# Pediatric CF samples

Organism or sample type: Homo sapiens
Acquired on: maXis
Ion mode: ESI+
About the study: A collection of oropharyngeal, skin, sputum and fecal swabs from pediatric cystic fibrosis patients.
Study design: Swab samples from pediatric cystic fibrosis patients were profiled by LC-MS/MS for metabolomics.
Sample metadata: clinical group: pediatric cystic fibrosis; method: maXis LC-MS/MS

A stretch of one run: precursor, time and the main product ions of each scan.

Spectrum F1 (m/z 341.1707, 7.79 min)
(105.033,1000)|(105.091,52)|(106.033,143)|(119.084,74)|(123.113,72)|(163.006,79)|(163.035,73)|(163.073,162)|(164.085,89)|(167.064,83)|(179.003,76)|(197.008,72)|(199.025,78)|(205.022,103)|(244.185,99)|(280.268,85)|(289.128,93)|(296.103,55)

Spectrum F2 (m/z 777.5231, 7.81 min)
(355.280,942)|(356.282,179)|(389.165,54)|(445.230,1000)|(446.234,210)

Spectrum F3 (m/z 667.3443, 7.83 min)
(325.197,598)|(326.200,125)|(327.203,43)|(355.281,209)|(365.135,1000)|(366.137,212)|(663.465,150)|(664.468,489)|(665.470,138)

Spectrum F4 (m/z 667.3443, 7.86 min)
(325.197,750)|(326.200,135)|(355.282,193)|(365.135,1000)|(366.140,227)|(663.463,106)|(664.468,283)|(665.471,134)

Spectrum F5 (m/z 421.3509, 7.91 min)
(98.987,54)|(106.986,42)|(133.086,58)|(134.984,111)|(150.061,44)|(152.994,664)|(162.980,376)|(180.990,1000)|(199.000,112)|(237.048,43)

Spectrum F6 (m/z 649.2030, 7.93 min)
(149.059,126)|(337.103,1000)|(338.107,122)|(527.164,180)|(647.416,99)|(649.204,300)

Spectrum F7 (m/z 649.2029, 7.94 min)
(149.060,73)|(337.103,1000)|(338.107,142)|(527.164,82)|(647.419,50)|(649.202,259)

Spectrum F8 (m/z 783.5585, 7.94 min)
(355.281,1000)|(356.284,188)|(451.265,354)|(452.272,67)

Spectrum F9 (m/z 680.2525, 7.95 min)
(337.103,538)|(338.109,77)|(365.135,1000)|(366.136,244)|(677.481,327)|(678.481,178)

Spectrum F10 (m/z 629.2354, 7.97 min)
(105.034,38)|(133.085,135)|(149.060,219)|(177.116,31)|(261.110,230)|(311.255,34)|(325.198,320)|(326.200,95)|(327.200,33)|(337.102,98)|(338.107,74)|(395.367,29)|(409.125,196)|(410.127,29)|(507.196,84)|(508.205,29)|(611.473,26)|(629.235,1000)

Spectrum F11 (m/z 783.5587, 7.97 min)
(355.282,1000)|(356.284,186)|(451.267,390)|(452.269,52)|(497.272,49)

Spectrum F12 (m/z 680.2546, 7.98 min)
(337.105,458)|(338.108,89)|(365.135,1000)|(366.139,238)|(677.481,209)|(678.487,155)

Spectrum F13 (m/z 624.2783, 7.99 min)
(105.034,72)|(149.058,52)|(163.075,624)|(164.079,78)|(311.254,214)|(312.256,42)|(325.198,367)|(337.104,1000)|(337.154,42)|(338.107,245)|(429.363,41)

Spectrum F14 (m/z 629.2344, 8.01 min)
(133.086,62)|(163.075,39)|(164.080,26)|(177.111,34)|(261.108,280)|(262.113,36)|(287.087,25)|(325.197,173)|(326.201,30)|(337.102,70)|(338.107,64)|(409.122,301)|(410.126,74)|(411.369,33)|(415.249,21)|(507.197,111)|(611.473,26)|(629.234,1000)

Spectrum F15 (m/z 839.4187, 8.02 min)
(365.137,279)|(497.270,1000)|(498.272,264)|(499.272,40)

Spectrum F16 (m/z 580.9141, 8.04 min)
(89.058,156)|(117.091,328)|(133.085,991)|(175.131,219)|(177.114,361)|(197.221,132)|(221.137,228)|(233.145,133)|(233.171,167)|(283.173,359)|(285.273,185)|(327.200,209)|(337.103,197)|(371.229,552)|(397.341,469)|(398.350,451)|(567.444,1000)|(579.344,157)

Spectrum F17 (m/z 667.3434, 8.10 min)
(133.085,58)|(143.105,43)|(184.072,63)|(239.102,41)|(325.196,411)|(326.202,95)|(337.107,154)|(351.178,57)|(353.078,56)|(355.283,198)|(356.276,40)|(365.134,1000)|(366.135,204)

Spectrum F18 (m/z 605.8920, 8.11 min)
(105.034,142)|(133.084,236)|(163.074,490)|(165.090,169)|(169.027,125)|(177.111,141)|(221.141,99)|(261.107,245)|(262.111,103)|(267.152,102)|(337.101,348)|(365.132,1000)|(366.135,234)|(386.210,106)|(395.237,103)|(395.375,120)|(424.360,131)|(527.819,104)

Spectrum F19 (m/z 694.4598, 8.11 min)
(93.073,73)|(117.090,84)|(124.997,178)|(133.085,80)|(184.073,1000)|(185.078,133)|(221.140,94)|(277.218,82)|(337.064,76)|(337.107,216)|(338.106,67)|(355.237,70)|(355.279,393)|(381.276,69)|(395.364,96)|(691.438,103)|(691.493,90)|(694.457,141)

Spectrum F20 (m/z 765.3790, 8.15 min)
(337.103,204)|(338.103,55)|(451.263,1000)|(452.268,238)|(453.270,58)

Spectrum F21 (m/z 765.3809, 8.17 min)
(337.104,214)|(338.105,47)|(451.265,1000)|(452.268,231)

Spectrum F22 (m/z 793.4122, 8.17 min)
(365.135,591)|(366.138,134)|(451.264,1000)|(452.266,224)

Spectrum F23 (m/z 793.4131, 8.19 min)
(337.100,57)|(365.134,774)|(366.144,217)|(369.293,46)|(451.265,1000)|(452.271,244)|(453.274,40)|(775.531,58)

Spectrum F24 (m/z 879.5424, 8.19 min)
(451.264,1000)|(452.271,219)|(863.590,106)|(877.601,53)

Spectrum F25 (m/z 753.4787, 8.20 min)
(163.082,116)|(211.074,175)|(225.119,172)|(229.086,142)|(229.115,114)|(255.119,117)|(285.230,124)|(325.200,952)|(337.104,227)|(437.198,244)|(451.266,1000)|(452.265,254)|(615.417,248)|(631.410,160)|(632.417,115)|(695.354,130)|(751.413,144)|(751.516,191)

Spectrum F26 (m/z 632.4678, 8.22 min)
(106.072,353)|(133.087,409)|(177.108,309)|(201.033,593)|(283.261,286)|(289.249,266)|(290.252,279)|(295.234,234)|(333.161,279)|(334.284,253)|(337.103,251)|(447.267,249)|(613.412,669)|(614.406,310)|(615.447,327)|(630.233,362)|(630.385,1000)|(630.883,342)

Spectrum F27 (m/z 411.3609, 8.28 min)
(107.085,556)|(123.121,521)|(133.099,438)|(183.118,462)|(186.141,708)|(194.104,544)|(213.091,631)|(215.022,491)|(223.204,421)|(231.079,667)|(240.159,468)|(298.114,556)|(299.237,456)|(300.064,409)|(318.021,444)|(349.288,479)|(409.290,444)|(411.356,1000)

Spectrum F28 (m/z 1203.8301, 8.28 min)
(411.358,144)|(412.368,57)|(591.429,76)|(592.431,101)|(613.405,1000)|(614.414,417)|(615.417,121)|(616.417,53)|(631.415,81)|(632.421,44)|(1201.858,113)|(1203.827,71)

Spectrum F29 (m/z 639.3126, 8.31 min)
(269.136,43)|(325.199,1000)|(325.307,43)|(326.198,226)|(337.103,925)|(338.109,221)|(636.411,43)|(637.422,112)

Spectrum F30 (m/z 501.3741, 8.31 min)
(100.049,72)|(121.067,158)|(133.084,56)|(133.102,50)|(156.105,68)|(159.078,62)|(161.130,68)|(165.091,89)|(289.251,123)|(315.178,57)|(316.176,98)|(401.332,54)|(433.935,75)|(489.341,71)|(490.357,53)|(499.374,1000)|(499.459,57)|(501.375,989)

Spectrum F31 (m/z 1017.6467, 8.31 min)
(235.136,103)|(371.231,99)|(411.366,152)|(412.371,120)|(495.007,92)|(497.260,92)|(576.618,90)|(727.789,90)|(838.704,102)|(995.668,127)|(996.674,302)|(997.679,170)|(998.654,101)|(1013.459,117)|(1013.566,109)|(1014.497,346)|(1015.491,107)|(1017.644,1000)

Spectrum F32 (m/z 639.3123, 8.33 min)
(325.198,1000)|(325.262,44)|(326.201,290)|(327.207,55)|(337.105,843)|(338.104,179)|(365.129,56)|(637.424,97)

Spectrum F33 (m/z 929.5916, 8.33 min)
(133.089,144)|(211.130,73)|(230.145,79)|(337.105,400)|(355.179,86)|(454.240,75)|(482.476,89)|(486.361,73)|(577.331,96)|(584.296,81)|(637.287,103)|(867.433,96)|(868.423,78)|(874.890,76)|(908.613,154)|(909.639,124)|(927.454,337)|(929.594,1000)

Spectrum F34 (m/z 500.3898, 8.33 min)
(81.075,270)|(109.100,314)|(121.063,926)|(137.131,270)|(147.076,388)|(155.142,238)|(163.074,221)|(165.088,1000)|(175.076,260)|(177.130,228)|(205.083,258)|(261.121,418)|(289.253,305)|(349.228,275)|(366.131,231)|(482.407,221)|(497.279,290)|(497.360,246)

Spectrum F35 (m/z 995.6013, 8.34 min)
(104.109,59)|(242.112,73)|(366.135,55)|(415.194,60)|(455.229,65)|(463.491,71)|(480.260,75)|(500.988,56)|(509.582,71)|(534.768,55)|(561.514,54)|(592.862,64)|(609.612,56)|(658.109,69)|(672.086,84)|(691.340,64)|(706.854,67)|(995.600,1000)

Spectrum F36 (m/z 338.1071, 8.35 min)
(150.091,217)|(195.089,195)|(196.088,45)|(224.127,1000)|(225.129,164)|(336.250,83)

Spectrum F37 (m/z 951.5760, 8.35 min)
(169.029,45)|(215.128,43)|(276.213,45)|(361.841,58)|(381.881,71)|(441.119,48)|(442.226,55)|(449.210,47)|(477.196,46)|(477.318,50)|(480.264,52)|(494.275,60)|(494.480,53)|(495.250,51)|(607.320,47)|(676.798,45)|(949.596,75)|(951.576,1000)

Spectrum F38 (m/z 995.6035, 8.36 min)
(123.080,43)|(169.107,45)|(182.104,55)|(205.081,43)|(301.169,44)|(309.183,42)|(414.723,45)|(429.257,43)|(463.262,53)|(495.257,111)|(501.349,64)|(529.340,69)|(618.401,72)|(646.982,42)|(683.438,44)|(877.478,67)|(947.574,43)|(995.603,1000)

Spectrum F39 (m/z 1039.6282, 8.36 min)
(123.117,54)|(136.065,57)|(201.133,62)|(243.117,62)|(372.249,53)|(399.020,103)|(411.359,112)|(445.368,53)|(490.743,59)|(498.739,72)|(565.326,53)|(627.953,56)|(641.974,57)|(686.494,52)|(692.983,67)|(694.981,62)|(1035.626,53)|(1039.628,1000)

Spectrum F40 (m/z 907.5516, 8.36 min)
(287.142,57)|(359.167,56)|(366.124,54)|(397.221,49)|(411.358,73)|(413.327,96)|(453.254,63)|(466.206,56)|(495.251,110)|(574.604,61)|(579.347,53)|(591.314,54)|(591.869,52)|(611.770,51)|(707.926,66)|(904.564,48)|(905.580,80)|(907.545,1000)

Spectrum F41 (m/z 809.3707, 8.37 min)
(337.104,205)|(338.108,42)|(495.256,1000)|(496.260,199)

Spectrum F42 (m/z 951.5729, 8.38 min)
(97.075,41)|(227.963,48)|(298.847,51)|(324.995,41)|(366.123,42)|(408.192,51)|(435.483,47)|(437.233,42)|(487.847,72)|(495.265,51)|(497.269,78)|(573.331,43)|(595.972,44)|(600.081,47)|(611.319,50)|(849.531,53)|(860.479,45)|(951.575,1000)

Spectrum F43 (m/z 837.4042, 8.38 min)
(151.109,51)|(175.134,43)|(278.215,43)|(319.112,42)|(365.137,300)|(366.134,64)|(495.256,1000)|(496.262,294)|(527.296,44)|(679.406,42)|(819.560,141)|(820.557,135)|(834.573,46)|(835.514,60)

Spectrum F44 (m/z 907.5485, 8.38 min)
(117.093,53)|(133.087,77)|(140.066,47)|(155.066,56)|(197.191,56)|(201.104,70)|(226.947,51)|(227.128,52)|(365.142,55)|(381.831,57)|(411.360,104)|(461.314,58)|(495.246,75)|(547.356,64)|(591.322,57)|(905.533,133)|(905.581,58)|(907.555,1000)

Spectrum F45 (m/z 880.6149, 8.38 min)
(89.061,141)|(117.090,265)|(133.084,266)|(149.058,110)|(179.127,106)|(190.124,113)|(221.139,128)|(273.244,98)|(274.246,91)|(288.168,127)|(337.107,136)|(459.271,91)|(503.303,128)|(547.327,106)|(863.586,1000)|(864.598,494)|(877.552,95)|(878.532,136)

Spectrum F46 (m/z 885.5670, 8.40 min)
(133.086,42)|(149.063,74)|(189.116,41)|(192.106,40)|(271.115,42)|(291.196,68)|(293.212,120)|(301.214,44)|(335.140,47)|(349.251,40)|(417.289,57)|(533.372,43)|(543.320,50)|(572.301,64)|(579.287,40)|(864.595,92)|(883.531,43)|(885.566,1000)

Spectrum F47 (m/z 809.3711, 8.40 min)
(184.072,102)|(337.103,393)|(338.108,69)|(365.186,53)|(393.188,73)|(493.367,53)|(495.253,1000)|(496.263,188)|(497.268,143)

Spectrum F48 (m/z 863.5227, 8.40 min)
(151.117,60)|(184.072,67)|(207.095,49)|(249.144,60)|(277.212,92)|(321.201,55)|(342.983,49)|(353.705,87)|(365.133,62)|(365.165,50)|(387.232,49)|(548.252,48)|(549.298,65)|(649.560,57)|(717.689,52)|(792.530,69)|(860.519,70)|(863.518,1000)

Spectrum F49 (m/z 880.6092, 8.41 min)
(113.054,95)|(133.093,94)|(141.162,119)|(213.059,119)|(230.219,94)|(231.060,108)|(269.188,108)|(273.244,271)|(293.208,107)|(307.188,109)|(365.133,123)|(415.244,97)|(547.326,102)|(635.377,140)|(723.448,112)|(863.578,1000)|(864.578,611)|(877.583,141)

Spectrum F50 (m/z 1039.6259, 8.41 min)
(101.093,76)|(158.113,63)|(183.114,59)|(193.129,70)|(209.150,74)|(237.121,61)|(337.108,81)|(542.249,74)|(611.838,68)|(680.328,61)|(684.090,83)|(695.363,62)|(728.491,65)|(740.683,68)|(775.447,75)|(978.615,64)|(1035.612,65)|(1039.633,1000)

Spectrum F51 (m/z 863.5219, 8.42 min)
(93.071,50)|(149.061,45)|(177.109,49)|(227.128,53)|(227.256,57)|(235.145,47)|(273.245,93)|(276.205,70)|(323.131,47)|(337.106,67)|(380.391,49)|(405.189,56)|(434.245,47)|(535.246,54)|(549.321,57)|(659.390,47)|(861.546,66)|(863.524,1000)

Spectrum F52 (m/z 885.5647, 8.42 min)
(127.073,40)|(193.088,48)|(290.863,40)|(315.286,50)|(398.250,42)|(399.232,56)|(402.165,42)|(411.138,50)|(411.348,49)|(516.587,50)|(538.332,44)|(542.256,41)|(571.289,42)|(573.344,44)|(786.424,50)|(864.590,47)|(865.605,58)|(885.568,1000)

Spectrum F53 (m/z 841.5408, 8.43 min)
(184.069,89)|(273.192,68)|(365.134,288)|(366.138,87)|(367.143,88)|(374.200,68)|(394.189,67)|(415.232,66)|(417.293,70)|(445.308,64)|(495.259,94)|(495.319,74)|(496.257,79)|(497.270,288)|(527.271,156)|(820.563,66)|(826.525,66)|(841.542,1000)

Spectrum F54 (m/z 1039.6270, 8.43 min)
(99.089,76)|(117.092,64)|(139.109,65)|(157.120,71)|(249.122,67)|(396.161,66)|(413.377,81)|(443.898,57)|(455.270,76)|(591.075,61)|(592.280,93)|(595.431,59)|(609.445,61)|(619.283,62)|(653.554,66)|(744.570,69)|(1036.827,62)|(1039.626,1000)

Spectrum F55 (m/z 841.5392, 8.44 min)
(184.068,45)|(256.085,43)|(275.202,46)|(365.138,73)|(366.131,60)|(393.183,46)|(411.145,54)|(415.243,58)|(489.349,71)|(495.257,77)|(496.258,127)|(497.268,88)|(523.284,75)|(616.424,44)|(821.572,47)|(822.567,47)|(839.589,56)|(841.541,1000)

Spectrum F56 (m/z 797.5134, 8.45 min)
(89.059,59)|(125.095,83)|(155.059,71)|(163.108,60)|(184.062,60)|(321.161,53)|(325.193,65)|(337.101,102)|(338.109,121)|(365.130,70)|(367.105,98)|(490.355,53)|(495.254,110)|(559.312,57)|(584.529,72)|(646.383,54)|(795.614,101)|(797.515,1000)

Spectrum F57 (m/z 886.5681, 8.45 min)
(151.140,81)|(227.122,93)|(229.143,78)|(255.161,157)|(279.214,85)|(289.215,89)|(338.117,153)|(346.335,112)|(355.155,82)|(437.235,88)|(445.314,127)|(515.300,90)|(569.316,97)|(699.465,105)|(742.486,89)|(831.545,88)|(883.672,117)|(886.568,1000)

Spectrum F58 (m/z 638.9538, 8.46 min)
(117.091,282)|(175.130,201)|(233.172,92)|(291.219,67)|(325.196,1000)|(326.200,168)|(337.103,658)|(338.106,113)|(395.366,64)|(407.303,60)|(447.293,48)

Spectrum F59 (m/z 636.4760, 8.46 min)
(117.090,271)|(159.137,61)|(175.132,404)|(215.161,127)|(233.173,344)|(291.214,121)|(325.199,976)|(326.202,113)|(337.103,1000)|(337.161,62)|(349.259,188)|(365.139,115)|(407.291,62)|(447.299,103)|(627.969,68)|(633.337,83)|(633.398,68)|(633.436,113)

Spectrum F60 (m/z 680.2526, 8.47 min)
(337.103,488)|(338.107,109)|(365.134,1000)|(366.138,222)|(677.237,89)

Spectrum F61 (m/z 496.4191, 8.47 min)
(91.027,58)|(121.066,111)|(168.104,61)|(183.130,67)|(233.076,104)|(249.155,62)|(250.132,77)|(262.256,77)|(269.133,151)|(329.081,303)|(365.216,87)|(383.286,58)|(385.144,650)|(440.494,72)|(441.208,1000)|(442.212,191)|(463.232,63)|(493.322,76)

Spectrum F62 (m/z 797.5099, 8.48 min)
(92.079,65)|(145.082,64)|(149.055,63)|(151.014,75)|(163.148,70)|(184.072,77)|(241.220,68)|(331.161,68)|(337.102,115)|(338.111,77)|(365.156,73)|(367.114,77)|(457.334,83)|(481.283,70)|(483.375,124)|(533.365,83)|(630.278,66)|(797.512,1000)

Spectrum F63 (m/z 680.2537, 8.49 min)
(337.104,483)|(338.107,98)|(365.134,1000)|(366.138,187)|(367.140,40)|(677.234,102)|(678.231,50)

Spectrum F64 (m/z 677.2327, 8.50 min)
(138.092,43)|(163.073,48)|(337.103,508)|(338.105,44)|(365.135,1000)|(366.140,110)|(512.428,44)|(677.230,133)

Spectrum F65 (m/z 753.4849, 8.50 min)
(95.086,72)|(151.110,109)|(165.091,70)|(179.146,72)|(287.148,76)|(307.209,81)|(337.106,166)|(367.109,118)|(408.288,97)|(410.252,76)|(427.300,72)|(445.310,149)|(449.289,76)|(458.241,125)|(551.299,78)|(718.426,91)|(751.507,120)|(753.490,1000)

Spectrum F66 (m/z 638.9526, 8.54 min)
(117.092,218)|(118.094,59)|(137.108,64)|(173.127,59)|(175.130,257)|(233.170,175)|(289.201,69)|(291.212,134)|(325.198,892)|(337.104,1000)|(338.112,112)|(367.264,110)|(389.249,83)|(390.248,67)|(447.293,152)|(561.360,67)|(637.313,222)|(637.399,85)

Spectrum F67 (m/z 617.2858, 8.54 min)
(125.002,197)|(138.096,91)|(149.058,163)|(169.030,141)|(203.049,106)|(303.190,97)|(331.065,108)|(333.107,124)|(338.110,112)|(351.139,300)|(367.135,97)|(460.269,119)|(561.263,110)|(603.396,95)|(614.433,99)|(615.364,200)|(615.424,447)|(617.285,1000)

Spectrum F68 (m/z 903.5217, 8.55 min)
(527.232,47)|(601.308,1000)|(602.312,298)|(603.318,54)

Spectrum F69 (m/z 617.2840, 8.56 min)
(121.099,146)|(185.006,84)|(187.111,104)|(261.077,80)|(267.118,72)|(411.360,87)|(420.353,78)|(438.338,95)|(495.268,87)|(517.240,97)|(543.217,82)|(544.222,88)|(551.315,71)|(561.240,116)|(613.383,95)|(614.435,172)|(615.424,271)|(617.282,1000)

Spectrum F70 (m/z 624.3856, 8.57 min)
(162.980,130)|(180.988,421)|(216.991,82)|(219.004,120)|(235.001,126)|(237.053,110)|(262.995,1000)|(263.997,87)|(281.008,82)|(293.129,82)|(319.058,250)|(375.122,94)|(411.364,155)|(412.366,93)|(449.186,203)|(505.261,77)|(621.422,101)|(622.025,134)

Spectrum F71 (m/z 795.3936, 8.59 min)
(337.103,384)|(338.111,56)|(481.277,1000)|(482.281,312)|(483.277,80)|(775.527,44)|(776.527,54)

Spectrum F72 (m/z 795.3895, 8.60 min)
(337.104,581)|(338.105,112)|(415.247,50)|(479.263,110)|(480.263,59)|(481.276,1000)|(482.279,292)|(483.285,55)|(483.382,61)|(484.381,46)|(601.317,48)|(775.532,103)|(776.539,113)

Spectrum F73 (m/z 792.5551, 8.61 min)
(177.115,78)|(185.198,75)|(229.212,126)|(231.064,67)|(337.105,1000)|(338.110,161)|(371.223,62)|(407.198,51)|(449.257,57)|(479.260,336)|(480.260,108)|(480.289,76)|(481.273,1000)|(482.281,186)|(601.302,79)|(775.534,496)|(776.534,80)|(789.492,93)

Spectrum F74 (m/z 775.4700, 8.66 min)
(85.099,47)|(99.115,42)|(151.073,48)|(207.096,45)|(211.091,40)|(248.178,42)|(266.155,63)|(293.207,49)|(337.106,76)|(346.212,42)|(352.177,50)|(353.191,47)|(365.138,89)|(366.143,75)|(397.383,59)|(435.214,71)|(773.489,95)|(775.472,1000)
